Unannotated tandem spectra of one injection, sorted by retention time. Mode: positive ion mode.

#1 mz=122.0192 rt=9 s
	62.9295 -- 3
	72.9374 -- 10
	78.9971 -- 5
	84.9597 -- 2
	90.9478 -- 5
	97.0076 -- 23
	99.0032 -- 4
	104.0084 -- 3
	116.9661 -- 5
	122.0192 -- 100

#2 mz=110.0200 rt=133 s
	67.0546 -- 3
	72.9374 -- 7
	77.9990 -- 9
	81.0700 -- 1
	86.0065 -- 2
	87.0042 -- 100
	88.0044 -- 3
	90.9479 -- 4
	96.0094 -- 11
	97.0095 -- 2

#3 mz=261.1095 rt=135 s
	84.9601 -- 10
	112.9589 -- 7
	144.1109 -- 7
	202.0766 -- 6
	261.1093 -- 100

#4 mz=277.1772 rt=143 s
	90.9766 -- 9
	107.0856 -- 5
	175.0742 -- 5
	209.0440 -- 5
	209.9648 -- 5
	254.1544 -- 5
	277.1776 -- 100

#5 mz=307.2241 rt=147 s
	85.0917 -- 25
	90.9767 -- 100
	160.0228 -- 24
	172.7991 -- 25
	173.1626 -- 21
	214.2159 -- 23
	300.3042 -- 25
	307.2238 -- 92

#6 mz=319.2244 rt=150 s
	95.0192 -- 4
	173.8127 -- 4
	254.8434 -- 8
	272.8548 -- 24
	319.2242 -- 100

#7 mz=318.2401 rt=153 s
	142.0927 -- 5
	166.9259 -- 7
	254.8446 -- 20
	272.8534 -- 37
	318.2400 -- 100

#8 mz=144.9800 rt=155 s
	62.9294 -- 21
	103.9555 -- 12
	121.9661 -- 100
	122.0191 -- 2
	122.9701 -- 2
	144.9821 -- 3

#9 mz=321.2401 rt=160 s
	281.0508 -- 12
	283.0303 -- 18
	299.0295 -- 5
	299.0613 -- 100

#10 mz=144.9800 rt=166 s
	62.9295 -- 18
	103.9556 -- 12
	121.9661 -- 100
	144.9824 -- 4

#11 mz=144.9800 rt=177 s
	62.9294 -- 18
	103.9554 -- 11
	120.9652 -- 1
	121.9661 -- 100
	144.9827 -- 4

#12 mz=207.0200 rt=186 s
	56.0057 -- 4
	64.0707 -- 4
	95.9141 -- 4
	115.9640 -- 100
	116.8828 -- 4
	133.9743 -- 32
	146.0988 -- 5
	184.0016 -- 18

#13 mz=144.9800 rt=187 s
	62.9294 -- 20
	103.9556 -- 12
	120.9652 -- 1
	121.9661 -- 100
	144.9821 -- 3

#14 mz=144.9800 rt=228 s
	62.9295 -- 24
	86.8820 -- 1
	103.9556 -- 14
	120.9650 -- 5
	121.9661 -- 100
	144.9822 -- 2

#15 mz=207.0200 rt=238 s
	115.9641 -- 100
	116.9720 -- 4
	119.0691 -- 2
	133.9745 -- 27
	156.9911 -- 4
	165.9915 -- 3
	184.0014 -- 13

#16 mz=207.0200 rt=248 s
	60.0554 -- 2
	66.8814 -- 2
	82.8886 -- 2
	111.9878 -- 3
	115.9641 -- 100
	133.9745 -- 32
	148.0873 -- 3
	161.1702 -- 3
	165.9907 -- 6
	184.0017 -- 13

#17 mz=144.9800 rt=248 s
	62.9294 -- 18
	103.9555 -- 12
	120.9651 -- 3
	121.9661 -- 100
	144.9819 -- 2

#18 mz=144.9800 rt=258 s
	62.9294 -- 17
	80.9398 -- 1
	103.9555 -- 12
	121.9661 -- 100
	122.9695 -- 1
	144.9822 -- 3

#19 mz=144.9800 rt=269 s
	62.9294 -- 20
	103.9555 -- 12
	121.9661 -- 100
	122.9698 -- 1
	144.9820 -- 4

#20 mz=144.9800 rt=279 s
	62.9294 -- 19
	103.9555 -- 13
	121.9661 -- 100
	122.9699 -- 1
	144.9821 -- 4

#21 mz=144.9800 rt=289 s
	62.9295 -- 18
	103.9555 -- 13
	121.9661 -- 100
	122.9697 -- 1
	144.9821 -- 3

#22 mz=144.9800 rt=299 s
	62.9294 -- 20
	80.9394 -- 1
	103.9555 -- 13
	121.9661 -- 100
	122.9698 -- 1
	144.9820 -- 4

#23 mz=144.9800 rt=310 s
	62.9294 -- 18
	103.9555 -- 13
	121.9660 -- 100
	122.9696 -- 2
	144.9820 -- 4

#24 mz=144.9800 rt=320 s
	62.9295 -- 19
	80.9396 -- 1
	103.9556 -- 14
	121.9661 -- 100
	122.9698 -- 1
	144.9821 -- 3

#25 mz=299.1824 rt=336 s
	147.1293 -- 7
	253.1769 -- 11
	299.1827 -- 100

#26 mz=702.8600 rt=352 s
	90.9767 -- 53
	158.9641 -- 59
	226.9516 -- 100
	294.9373 -- 4
	341.8317 -- 2
	362.9263 -- 8
	430.3437 -- 2
	430.9149 -- 2
	437.5081 -- 2
	505.4994 -- 2

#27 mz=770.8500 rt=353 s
	59.9783 -- 2
	74.9772 -- 3
	90.9766 -- 47
	107.9646 -- 2
	158.9643 -- 56
	226.9514 -- 100
	245.7239 -- 3
	260.8233 -- 3
	362.9263 -- 13
	752.6332 -- 3

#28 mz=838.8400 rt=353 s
	90.9765 -- 43
	143.8178 -- 4
	158.9642 -- 60
	226.9517 -- 100
	294.9417 -- 5
	362.9266 -- 19
	430.9147 -- 6
	606.3209 -- 4
	649.0076 -- 4
	732.0665 -- 4

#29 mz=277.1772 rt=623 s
	90.9767 -- 14
	105.8563 -- 3
	183.8831 -- 3
	277.1773 -- 100

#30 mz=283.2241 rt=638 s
	55.0546 -- 5
	62.9869 -- 6
	69.0705 -- 9
	83.0856 -- 13
	95.0853 -- 16
	109.1014 -- 13
	121.1005 -- 9
	173.1673 -- 8
	283.2234 -- 100

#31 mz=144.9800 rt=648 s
	62.9295 -- 17
	103.9555 -- 12
	121.9662 -- 100
	144.9823 -- 4

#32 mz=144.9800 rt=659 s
	62.9294 -- 14
	103.9556 -- 11
	120.9644 -- 1
	121.9660 -- 100
	144.9817 -- 3

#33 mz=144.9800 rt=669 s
	62.9294 -- 17
	103.9555 -- 11
	120.9649 -- 2
	121.9661 -- 100
	144.9822 -- 4

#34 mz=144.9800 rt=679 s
	62.9294 -- 17
	103.9554 -- 13
	120.9645 -- 4
	121.9661 -- 100
	122.9634 -- 1
	144.9823 -- 2

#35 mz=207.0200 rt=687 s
	104.9384 -- 2
	115.9640 -- 100
	133.9747 -- 27
	143.0273 -- 3
	156.9914 -- 3
	165.9912 -- 4
	184.0018 -- 12
	190.8908 -- 3

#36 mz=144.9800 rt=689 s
	62.9294 -- 17
	103.9555 -- 12
	120.9648 -- 5
	121.9661 -- 100
	144.9824 -- 5

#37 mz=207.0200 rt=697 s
	66.0736 -- 2
	115.9641 -- 100
	116.9724 -- 3
	133.9746 -- 33
	150.0726 -- 2
	165.9908 -- 6
	178.8631 -- 3
	184.0017 -- 13

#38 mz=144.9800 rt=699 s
	62.9295 -- 17
	103.9556 -- 11
	120.9648 -- 4
	121.9662 -- 100
	144.9821 -- 6

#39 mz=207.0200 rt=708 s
	59.0025 -- 2
	115.9641 -- 100
	133.9746 -- 30
	165.9920 -- 3
	184.0007 -- 14

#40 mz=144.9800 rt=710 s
	62.9294 -- 21
	103.9556 -- 19
	120.9645 -- 4
	121.9662 -- 100
	122.9639 -- 1
	144.9825 -- 2

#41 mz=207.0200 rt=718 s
	115.9641 -- 100
	116.9722 -- 4
	133.9746 -- 37
	165.9910 -- 3
	184.0019 -- 12

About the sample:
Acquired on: Q Exactive
Study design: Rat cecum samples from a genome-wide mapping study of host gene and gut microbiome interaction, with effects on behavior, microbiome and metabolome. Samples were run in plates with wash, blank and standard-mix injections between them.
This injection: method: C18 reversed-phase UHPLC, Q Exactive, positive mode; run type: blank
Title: SEED - Rat Cecum
